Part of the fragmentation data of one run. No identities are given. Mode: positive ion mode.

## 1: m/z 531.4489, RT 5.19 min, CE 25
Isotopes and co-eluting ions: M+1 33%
-----
* 119.0855  2
* 194.1149  100
* 251.8742  2
* 301.2240  3
-----

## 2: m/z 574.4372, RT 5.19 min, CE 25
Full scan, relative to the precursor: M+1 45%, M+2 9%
-----
* 102.1280  100
-----

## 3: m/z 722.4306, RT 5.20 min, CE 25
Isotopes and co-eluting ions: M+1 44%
-----
* 102.1280  100
-----

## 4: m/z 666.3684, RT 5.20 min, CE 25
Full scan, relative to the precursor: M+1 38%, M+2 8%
-----
* 215.1428  2
* 223.0518  3
* 271.2051  4
* 279.1142  5
* 335.1761  7
* 433.1530  5
* 453.1226  6
* 509.1843  24
* 565.2460  11
* 621.3098  100
* 666.3704  1
-----

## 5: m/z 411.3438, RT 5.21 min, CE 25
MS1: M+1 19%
-----
* 81.0700  1
* 107.1206  1
* 155.0095  2
* 228.8001  1
* 301.2361  2
* 411.3443  100
-----

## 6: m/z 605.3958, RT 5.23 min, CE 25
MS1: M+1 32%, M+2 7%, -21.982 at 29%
-----
* 151.3412  1
* 475.3312  2
* 587.3833  2
* 605.3948  100
-----

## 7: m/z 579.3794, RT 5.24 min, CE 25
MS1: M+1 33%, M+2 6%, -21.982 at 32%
-----
* 144.8376  1
* 144.8519  1
* 301.2392  1
* 449.3159  2
* 477.3072  1
* 511.3196  1
* 561.3705  2
* 579.3788  100
-----

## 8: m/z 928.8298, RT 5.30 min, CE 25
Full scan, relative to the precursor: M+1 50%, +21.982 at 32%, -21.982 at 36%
-----
* 95.0859  48
* 184.0736  40
* 190.1732  41
* 192.0218  42
* 337.2724  100
* 339.2791  48
* 601.5193  64
* 908.6624  49
-----

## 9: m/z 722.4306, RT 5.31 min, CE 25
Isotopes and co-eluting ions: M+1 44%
-----
* 102.1278  100
* 301.2326  2
-----

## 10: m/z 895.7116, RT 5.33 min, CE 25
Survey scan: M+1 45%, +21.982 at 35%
-----
* 168.0663  75
* 184.0727  86
* 235.0071  70
* 279.9432  69
* 297.2569  66
* 319.2235  88
* 476.2458  80
* 639.4868  100
* 727.7007  73
-----

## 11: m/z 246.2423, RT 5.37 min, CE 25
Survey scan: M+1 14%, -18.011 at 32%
-----
* 228.2319  2
* 246.2423  100
-----

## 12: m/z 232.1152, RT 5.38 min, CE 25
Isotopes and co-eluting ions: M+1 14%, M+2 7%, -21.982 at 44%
-----
* 153.0562  1
* 206.0769  1
* 232.1149  100
-----

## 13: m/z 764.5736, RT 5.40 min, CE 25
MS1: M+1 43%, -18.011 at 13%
-----
* 102.1279  100
* 110.9399  3
* 168.0449  3
* 184.0729  8
* 195.9728  3
* 248.9134  3
* 254.0416  3
* 274.7421  3
* 298.7478  2
* 575.5019  4
* 623.4968  11
-----

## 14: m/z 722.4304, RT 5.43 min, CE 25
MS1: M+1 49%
-----
* 102.1280  100
* 301.2345  2
-----

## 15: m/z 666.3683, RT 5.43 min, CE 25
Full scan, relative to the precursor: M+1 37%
-----
* 215.1430  2
* 271.2050  5
* 279.1140  4
* 301.2050  3
* 301.2403  3
* 335.1761  6
* 420.9291  2
* 433.1517  5
* 453.1206  6
* 498.2737  2
* 509.1842  22
* 565.2482  12
* 621.1920  3
* 621.3099  100
-----

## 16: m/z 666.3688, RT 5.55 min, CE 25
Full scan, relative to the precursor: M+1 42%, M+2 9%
-----
* 144.9110  3
* 184.0722  3
* 197.0807  6
* 223.0516  4
* 271.2038  3
* 279.1134  5
* 301.2052  4
* 301.2429  4
* 335.1758  7
* 433.1535  5
* 453.1200  6
* 509.1844  22
* 565.2491  11
* 621.3098  100
-----

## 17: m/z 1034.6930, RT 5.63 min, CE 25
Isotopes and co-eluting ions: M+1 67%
-----
* 102.1278  32
* 259.1694  69
* 291.7084  35
* 428.3235  38
* 627.3074  54
* 1034.6776  100
-----

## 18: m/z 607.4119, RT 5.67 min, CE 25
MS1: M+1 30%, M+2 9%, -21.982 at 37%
-----
* 104.1071  4
* 110.9381  1
* 144.9049  1
* 151.8468  1
* 184.0732  4
* 185.0755  1
* 301.2269  2
* 428.3359  1
* 439.2016  4
* 477.3474  2
* 495.2654  10
* 513.8572  1
* 551.3247  5
* 607.4097  100
-----

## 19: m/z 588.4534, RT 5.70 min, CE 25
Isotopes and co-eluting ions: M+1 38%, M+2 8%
-----
* 102.1279  100
* 228.7978  1
-----

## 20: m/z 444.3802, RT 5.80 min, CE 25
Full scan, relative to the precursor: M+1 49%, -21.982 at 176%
-----
* 111.0910  1
* 111.0985  1
* 223.1034  1
* 293.8854  1
* 338.9439  1
* 375.1715  1
* 438.0873  1
* 444.3800  100
-----

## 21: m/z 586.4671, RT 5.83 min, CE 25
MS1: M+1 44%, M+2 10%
-----
* 226.9471  1
* 284.2940  38
* 313.2719  1
* 568.4495  1
* 586.4668  100
-----

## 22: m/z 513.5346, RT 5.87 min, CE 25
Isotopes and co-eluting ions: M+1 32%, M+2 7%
-----
* 256.2628  98
* 284.2940  100
* 513.5345  40
-----

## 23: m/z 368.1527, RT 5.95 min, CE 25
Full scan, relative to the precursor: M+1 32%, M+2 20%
-----
* 121.0991  2
* 144.8967  1
* 165.9776  2
* 199.9343  1
* 199.9653  100
* 279.8846  1
* 301.2123  4
* 309.2787  2
* 320.0589  1
-----

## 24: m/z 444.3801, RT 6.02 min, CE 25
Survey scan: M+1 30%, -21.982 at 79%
-----
* 283.2621  2
* 301.2340  2
* 304.2436  2
* 444.3806  100
-----

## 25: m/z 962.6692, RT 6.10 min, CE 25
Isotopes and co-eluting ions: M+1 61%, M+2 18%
-----
* 102.1280  31
* 104.1074  25
* 167.9454  24
* 184.0736  67
* 301.2056  29
* 301.2383  40
* 327.6584  25
* 415.1771  47
* 416.8463  31
* 465.6533  29
* 471.2381  44
* 527.2944  32
* 810.8060  34
* 962.6641  100
-----

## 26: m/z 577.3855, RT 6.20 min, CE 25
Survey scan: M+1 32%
-----
* 81.0700  3
* 83.0857  3
* 95.0856  4
* 109.1014  2
* 135.1168  3
* 227.0742  3
* 227.1631  4
* 301.2321  3
* 351.2284  7
* 407.2544  6
* 577.3836  100
-----

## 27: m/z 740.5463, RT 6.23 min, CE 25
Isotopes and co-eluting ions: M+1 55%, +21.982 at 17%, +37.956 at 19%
-----
* 88.1125  100
* 119.0857  1
* 301.2368  2
* 599.5060  4
-----

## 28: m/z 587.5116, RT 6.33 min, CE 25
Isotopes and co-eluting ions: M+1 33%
-----
* 250.1455  1
* 250.1772  100
* 257.2664  1
* 285.2962  2
* 301.2007  1
* 301.2378  3
* 380.3557  1
* 408.4272  1
* 569.5270  1
-----

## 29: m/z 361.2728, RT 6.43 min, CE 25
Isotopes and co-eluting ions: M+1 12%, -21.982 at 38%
-----
* 79.0546  37
* 81.0700  41
* 91.0543  49
* 93.0699  59
* 95.0855  52
* 105.0701  42
* 107.0856  38
* 119.0853  45
* 129.0548  41
* 133.1007  56
* 203.1804  38
* 301.2047  30
* 301.2406  31
* 361.2722  100
-----

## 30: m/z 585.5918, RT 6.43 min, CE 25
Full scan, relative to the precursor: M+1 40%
-----
* 256.2625  47
* 284.2673  2
* 284.2942  100
* 312.3261  47
-----

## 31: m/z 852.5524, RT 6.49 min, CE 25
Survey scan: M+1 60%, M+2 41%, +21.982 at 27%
-----
* 86.0968  5
* 124.9997  2
* 184.0730  100
* 852.5494  3
-----

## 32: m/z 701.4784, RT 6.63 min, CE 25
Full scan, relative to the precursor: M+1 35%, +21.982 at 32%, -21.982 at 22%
-----
* 183.0912  43
* 184.0743  1
* 184.0993  1
* 185.1071  1
* 210.0788  4
* 211.0861  100
* 227.1537  8
* 253.1328  36
* 301.2088  1
* 301.2433  1
* 431.3408  9
* 437.2297  4
* 449.3497  3
* 701.4719  11
-----

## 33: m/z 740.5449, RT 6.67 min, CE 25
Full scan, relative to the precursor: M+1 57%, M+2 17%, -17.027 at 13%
-----
* 88.1124  100
* 119.0854  3
* 184.0727  1
-----

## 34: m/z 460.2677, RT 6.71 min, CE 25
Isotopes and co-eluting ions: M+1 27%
-----
* 119.0855  100
* 129.0538  4
* 135.0801  27
* 141.9634  2
* 147.0642  4
* 168.0635  3
* 229.2131  3
* 281.1377  7
* 313.2731  3
* 314.1801  3
* 415.2100  11
-----

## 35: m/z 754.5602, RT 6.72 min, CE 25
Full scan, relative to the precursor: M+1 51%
-----
* 102.1279  100
* 119.0855  4
* 184.0732  1
-----

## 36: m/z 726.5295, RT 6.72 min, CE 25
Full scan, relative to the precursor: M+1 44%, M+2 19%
-----
* 111.0439  3
* 119.0855  100
* 129.0543  4
* 133.0645  4
* 184.0730  23
* 301.2070  4
* 301.2433  5
* 385.2935  3
* 485.7629  3
* 624.1566  2
* 653.4377  8
-----

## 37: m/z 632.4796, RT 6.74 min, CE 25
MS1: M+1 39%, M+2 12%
-----
* 102.1279  100
* 264.2687  2
* 301.2159  1
-----

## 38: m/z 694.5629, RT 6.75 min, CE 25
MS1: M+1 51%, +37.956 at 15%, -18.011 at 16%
-----
* 81.0705  61
* 95.0854  34
* 109.1012  31
* 110.9379  30
* 151.1105  33
* 184.0736  62
* 232.2437  28
* 301.2281  67
* 337.2722  62
* 384.9862  25
* 440.0191  30
* 531.4034  100
* 552.1818  27
-----

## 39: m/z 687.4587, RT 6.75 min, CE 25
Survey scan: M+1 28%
-----
* 145.1637  12
* 181.7924  10
* 184.0729  72
* 301.2099  18
* 301.2433  21
* 336.7843  13
* 557.3824  15
* 558.3634  15
* 572.0182  11
* 599.3737  100
* 687.4622  71
-----

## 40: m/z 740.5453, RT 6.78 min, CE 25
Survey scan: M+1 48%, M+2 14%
-----
* 88.1125  100
* 119.0857  3
* 184.0730  4
-----

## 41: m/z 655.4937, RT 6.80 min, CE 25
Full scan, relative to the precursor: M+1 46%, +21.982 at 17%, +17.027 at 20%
-----
* 91.0542  1
* 94.8911  1
* 119.0856  33
* 120.0889  15
* 121.0921  3
* 163.8653  1
* 301.2191  3
* 319.2233  9
* 337.2736  2
* 359.2574  1
* 361.7603  1
* 375.2482  5
* 522.4547  1
* 655.4901  100
-----

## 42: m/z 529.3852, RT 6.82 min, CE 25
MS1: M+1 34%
-----
* 120.1345  2
* 208.1245  2
* 301.2341  2
* 337.2734  5
* 356.0815  2
* 359.2572  3
* 505.2308  2
* 529.3860  100
-----

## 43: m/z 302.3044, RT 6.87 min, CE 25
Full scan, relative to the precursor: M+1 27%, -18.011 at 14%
-----
* 284.2941  2
* 302.3045  100
-----

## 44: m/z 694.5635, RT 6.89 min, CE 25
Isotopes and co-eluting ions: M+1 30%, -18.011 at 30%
-----
* 75.9126  30
* 93.0702  28
* 99.0699  31
* 109.1013  42
* 259.1852  31
* 301.2309  100
* 337.2711  45
* 366.8331  34
* 491.3716  45
* 626.5874  32
-----

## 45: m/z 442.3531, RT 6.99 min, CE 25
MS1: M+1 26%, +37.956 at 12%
-----
* 91.0546  15
* 245.2005  1
* 301.2234  1
* 350.2902  12
* 442.3531  100
-----

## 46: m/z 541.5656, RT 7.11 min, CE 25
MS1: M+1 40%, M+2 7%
-----
* 78.0785  1
* 256.2629  95
* 284.2941  69
* 312.3253  100
* 541.5656  58
-----

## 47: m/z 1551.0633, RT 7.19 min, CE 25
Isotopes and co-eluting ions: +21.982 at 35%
-----
* 86.0968  3
* 124.9995  2
* 184.0730  100
* 185.0765  7
* 772.5592  2
* 780.5534  11
* 781.5552  8
-----

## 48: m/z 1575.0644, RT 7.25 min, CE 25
-----
* 86.0968  6
* 146.9816  4
* 184.0731  100
* 185.0767  4
* 301.2404  2
* 619.4658  3
* 620.4709  3
* 743.4644  2
* 744.4575  2
* 772.5519  4
* 802.5339  4
* 803.5364  6
* 804.5544  13
* 805.5561  7
-----

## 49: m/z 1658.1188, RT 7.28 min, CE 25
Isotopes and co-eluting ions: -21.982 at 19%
-----
* 86.0968  5
* 104.1072  1
* 124.9998  2
* 184.0730  100
* 185.0764  5
* 198.0887  2
* 804.5519  6
* 805.5549  6
* 854.5681  5
* 855.5712  6
-----

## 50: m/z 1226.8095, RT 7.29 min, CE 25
-----
* 86.0966  3
* 146.9815  4
* 184.0732  2
* 203.1067  5
* 259.1688  100
* 259.2008  2
* 260.1719  30
* 301.2029  2
* 301.2435  4
* 621.4875  2
* 643.4691  16
* 693.4828  2
* 767.4655  9
* 826.5378  9
-----

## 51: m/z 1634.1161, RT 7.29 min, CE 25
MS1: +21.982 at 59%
-----
* 86.0968  8
* 146.9811  2
* 184.0730  100
* 185.0767  6
* 198.0891  2
* 301.2207  2
* 643.4680  3
* 644.4776  2
* 780.5520  5
* 781.5619  5
* 826.5322  2
* 827.5408  2
* 854.5696  5
* 855.5708  5
-----

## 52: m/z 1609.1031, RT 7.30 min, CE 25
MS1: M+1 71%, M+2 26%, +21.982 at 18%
-----
* 86.0969  4
* 104.1072  1
* 124.9998  2
* 184.0730  100
* 185.0764  6
* 198.0887  2
* 695.5027  2
* 804.5529  11
* 805.5556  12
* 1609.1018  3
-----

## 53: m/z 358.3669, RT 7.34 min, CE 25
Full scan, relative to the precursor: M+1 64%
-----
* 123.8905  1
* 189.8936  1
* 301.2318  4
* 358.3672  100
-----

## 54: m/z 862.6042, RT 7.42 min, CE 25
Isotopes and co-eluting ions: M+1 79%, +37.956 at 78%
-----
* 81.0703  4
* 86.0968  5
* 95.0855  4
* 184.0730  100
* 301.2270  4
* 313.2721  13
* 314.2763  15
* 315.2801  9
* 316.2833  4
* 600.5054  10
* 601.5121  10
* 602.5117  23
* 625.5040  4
* 804.5522  13
-----

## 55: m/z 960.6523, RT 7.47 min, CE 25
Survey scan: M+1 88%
-----
* 102.1279  100
* 184.0731  1
* 301.2258  2
* 313.2713  1
* 442.2931  1
* 599.5029  2
* 785.5858  5
* 786.5827  1
* 897.6329  4
-----

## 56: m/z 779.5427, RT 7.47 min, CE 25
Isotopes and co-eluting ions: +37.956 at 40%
-----
* 86.0969  5
* 124.9996  2
* 184.0730  100
* 185.0764  13
* 779.5394  4
-----

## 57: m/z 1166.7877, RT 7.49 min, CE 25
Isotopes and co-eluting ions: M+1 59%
-----
* 330.3490  6
* 339.2902  10
* 394.3485  35
* 435.4060  7
* 563.2240  21
* 675.3506  18
* 731.4139  18
* 787.4896  7
* 1166.7812  100
-----

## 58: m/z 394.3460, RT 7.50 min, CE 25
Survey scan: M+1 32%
-----
* 98.5826  1
* 394.3458  100
-----

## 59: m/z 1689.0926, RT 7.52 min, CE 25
-----
* 86.0968  3
* 124.9997  2
* 184.0730  100
* 184.1118  1
* 185.0763  5
* 830.5683  11
* 831.5718  12
-----

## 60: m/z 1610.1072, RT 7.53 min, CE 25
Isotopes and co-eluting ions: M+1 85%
-----
* 86.0968  4
* 104.1072  1
* 124.9996  2
* 184.0730  100
* 198.0886  2
* 780.5524  10
* 830.5679  10
* 1610.1138  2
-----

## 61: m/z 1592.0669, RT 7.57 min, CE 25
-----
* 86.0968  4
* 124.9996  2
* 184.0729  100
* 185.0763  6
* 780.5532  2
* 781.5568  2
* 830.5677  9
* 831.5712  10
-----

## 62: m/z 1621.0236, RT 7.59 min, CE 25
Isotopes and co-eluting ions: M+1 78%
-----
* 81.0704  2
* 91.0546  2
* 93.0703  2
* 95.0858  2
* 121.1012  2
* 135.1166  2
* 184.0730  7
* 237.2205  2
* 311.2585  2
* 354.2777  2
* 385.2732  2
* 621.4867  100
* 671.5014  2
* 672.5052  2
-----

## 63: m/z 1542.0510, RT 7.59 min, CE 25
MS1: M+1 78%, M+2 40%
-----
* 86.0968  3
* 124.9997  2
* 184.0729  100
* 780.5522  24
-----

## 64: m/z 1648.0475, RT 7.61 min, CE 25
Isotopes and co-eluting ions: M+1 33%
-----
* 81.0702  5
* 91.0546  4
* 93.0702  4
* 95.0859  4
* 121.1011  3
* 135.1168  3
* 184.0731  8
* 237.2202  3
* 311.2582  3
* 385.2731  4
* 621.4868  100
* 622.4902  84
* 671.5043  7
* 672.5042  6
-----

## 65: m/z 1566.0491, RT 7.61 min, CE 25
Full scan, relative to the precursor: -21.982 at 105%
-----
* 86.0968  4
* 124.9997  2
* 184.0729  100
* 185.0763  6
* 804.5516  11
* 805.5554  11
-----

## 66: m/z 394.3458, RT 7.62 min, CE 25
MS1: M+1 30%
-----
* 98.5825  1
* 323.2589  1
* 394.3457  100
-----

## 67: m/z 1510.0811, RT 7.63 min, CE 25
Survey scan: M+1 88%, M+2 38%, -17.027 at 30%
-----
* 86.0968  4
* 124.9997  1
* 184.0729  100
* 198.0887  2
* 730.5372  13
* 780.5521  14
* 1510.0812  5
-----

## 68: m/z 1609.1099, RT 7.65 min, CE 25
-----
* 86.0967  5
* 104.1071  1
* 124.9996  2
* 184.0728  100
* 184.1118  1
* 185.0761  4
* 198.0887  2
* 780.5522  6
* 804.5518  3
* 805.5544  4
* 806.5619  4
* 830.5670  7
-----

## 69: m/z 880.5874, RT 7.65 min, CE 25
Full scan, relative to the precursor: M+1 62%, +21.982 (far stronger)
-----
* 81.0703  4
* 83.0859  2
* 85.1015  1
* 95.0858  5
* 97.1014  2
* 109.1013  3
* 123.1167  2
* 184.0730  14
* 239.2365  3
* 263.2365  3
* 286.9895  5
* 313.2726  3
* 575.5021  100
* 603.5244  2
-----

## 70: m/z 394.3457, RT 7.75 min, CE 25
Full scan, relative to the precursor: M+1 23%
-----
* 301.2261  1
* 394.3462  100
-----

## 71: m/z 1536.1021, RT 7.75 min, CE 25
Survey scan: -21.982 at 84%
-----
* 86.0968  4
* 104.1072  1
* 124.9998  2
* 184.0730  100
* 185.0763  6
* 198.0887  2
* 756.5528  6
* 757.5559  6
* 780.5514  6
* 781.5553  6
-----

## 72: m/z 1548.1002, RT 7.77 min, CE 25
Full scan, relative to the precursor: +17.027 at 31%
-----
* 86.0967  5
* 124.9995  2
* 146.9812  1
* 184.0727  100
* 185.0762  6
* 198.0885  2
* 502.3269  1
* 595.4687  3
* 719.4601  2
* 756.5516  6
* 757.5546  6
* 778.5334  4
* 792.5515  6
* 793.5549  6
-----

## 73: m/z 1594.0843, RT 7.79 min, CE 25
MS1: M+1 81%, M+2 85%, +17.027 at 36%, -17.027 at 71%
-----
* 86.0968  4
* 124.9997  2
* 184.0729  100
* 806.5680  22
-----

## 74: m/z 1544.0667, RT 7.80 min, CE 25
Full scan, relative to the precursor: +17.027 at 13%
-----
* 86.0968  3
* 124.9997  2
* 184.0729  100
* 756.5521  25
-----

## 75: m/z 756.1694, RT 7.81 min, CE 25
-----
* 86.0968  3
* 124.9998  2
* 184.0729  100
-----

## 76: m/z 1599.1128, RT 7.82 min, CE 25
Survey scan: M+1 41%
-----
* 86.0968  7
* 184.0730  100
* 185.0764  7
* 198.0887  4
* 669.4839  3
* 670.4877  3
* 792.5530  5
* 793.5571  5
* 806.5670  5
* 807.5709  6
* 810.4999  3
* 811.5047  3
* 828.5503  3
* 1599.1040  5
-----

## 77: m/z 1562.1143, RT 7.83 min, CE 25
-----
* 86.0968  4
* 104.1071  1
* 124.9996  2
* 184.0728  100
* 185.0758  6
* 198.0886  2
* 756.5522  5
* 757.5555  5
* 806.5679  4
* 807.5710  5
-----

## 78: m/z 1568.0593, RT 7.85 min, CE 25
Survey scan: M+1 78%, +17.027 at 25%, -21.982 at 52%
-----
* 86.0969  4
* 124.9997  2
* 146.9813  1
* 184.0730  100
* 779.5390  1
* 780.5521  19
* 806.5678  2
-----

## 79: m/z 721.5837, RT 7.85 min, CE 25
-----
* 86.0969  4
* 124.9997  2
* 184.0730  100
-----

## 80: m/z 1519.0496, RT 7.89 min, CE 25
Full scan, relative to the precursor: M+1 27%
-----
* 86.0968  3
* 124.9998  2
* 184.0729  100
* 185.0764  6
* 756.5526  8
* 757.5554  8
* 780.5511  6
* 781.5550  6
-----

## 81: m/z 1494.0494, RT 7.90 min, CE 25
-----
* 86.0968  3
* 124.9996  1
* 184.0730  100
* 575.5019  3
* 756.5522  25
-----

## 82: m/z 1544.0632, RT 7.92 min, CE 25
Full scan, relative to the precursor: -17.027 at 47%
-----
* 86.0968  3
* 124.9996  2
* 184.0729  100
* 185.0764  2
* 756.5519  11
* 780.5502  1
* 781.5515  2
* 806.5715  9
-----

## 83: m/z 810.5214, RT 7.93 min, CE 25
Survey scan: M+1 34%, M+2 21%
-----
* 81.0703  4
* 86.0969  5
* 95.0858  5
* 120.9662  3
* 164.0081  5
* 184.0730  100
* 185.0765  20
* 186.0774  19
* 337.2729  7
* 339.2883  11
* 599.5018  6
* 625.5156  39
* 669.4837  15
* 767.4629  4
-----

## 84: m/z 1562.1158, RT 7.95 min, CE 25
-----
* 86.0968  4
* 104.1071  1
* 124.9997  2
* 184.0729  100
* 185.0762  6
* 198.0887  2
* 756.5524  5
* 757.5556  5
* 806.5684  5
* 807.5715  5
-----

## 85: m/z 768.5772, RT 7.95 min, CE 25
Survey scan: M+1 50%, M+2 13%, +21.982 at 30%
-----
* 86.0967  1
* 88.1124  100
* 119.0854  3
* 184.0729  35
-----

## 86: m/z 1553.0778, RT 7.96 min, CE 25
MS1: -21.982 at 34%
-----
* 86.0969  4
* 124.9998  2
* 146.9819  2
* 184.0729  100
* 185.0764  6
* 198.9745  2
* 621.4840  2
* 622.4880  2
* 791.4815  4
* 792.4773  4
* 804.5482  2
* 805.5561  2
* 806.5854  9
* 807.5942  8
-----

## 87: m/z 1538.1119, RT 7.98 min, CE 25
-----
* 86.0968  4
* 124.9996  2
* 184.0728  100
* 198.0886  2
* 756.5521  10
* 782.5677  10
* 1538.1136  3
-----

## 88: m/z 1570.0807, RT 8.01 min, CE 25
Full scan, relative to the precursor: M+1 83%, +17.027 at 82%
-----
* 86.0968  4
* 124.9997  2
* 184.0729  100
* 185.0763  2
* 186.0771  1
* 502.3279  1
* 621.4869  1
* 782.5678  21
-----

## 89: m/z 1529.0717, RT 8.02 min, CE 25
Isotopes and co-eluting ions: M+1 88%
-----
* 86.0968  4
* 124.9997  1
* 184.0729  100
* 756.5536  2
* 782.5679  18
-----

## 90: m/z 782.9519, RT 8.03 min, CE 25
-----
* 86.0968  4
* 124.9997  2
* 184.0728  100
-----

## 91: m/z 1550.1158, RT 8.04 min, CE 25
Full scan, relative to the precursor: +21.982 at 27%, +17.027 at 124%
-----
* 86.0968  4
* 104.1071  1
* 124.9996  2
* 184.0729  100
* 185.0761  6
* 198.0887  2
* 621.4847  1
* 768.5523  6
* 769.5555  6
* 782.5681  6
* 783.5715  6
* 804.5489  1
-----

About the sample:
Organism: Mus musculus
MS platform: Thermo Q Exactive Plus Orbitrap
Material: liver
Genotype: wild type
Method: positive mode, reversed phase C18
Treatment: 24 h fasting, no NAC
This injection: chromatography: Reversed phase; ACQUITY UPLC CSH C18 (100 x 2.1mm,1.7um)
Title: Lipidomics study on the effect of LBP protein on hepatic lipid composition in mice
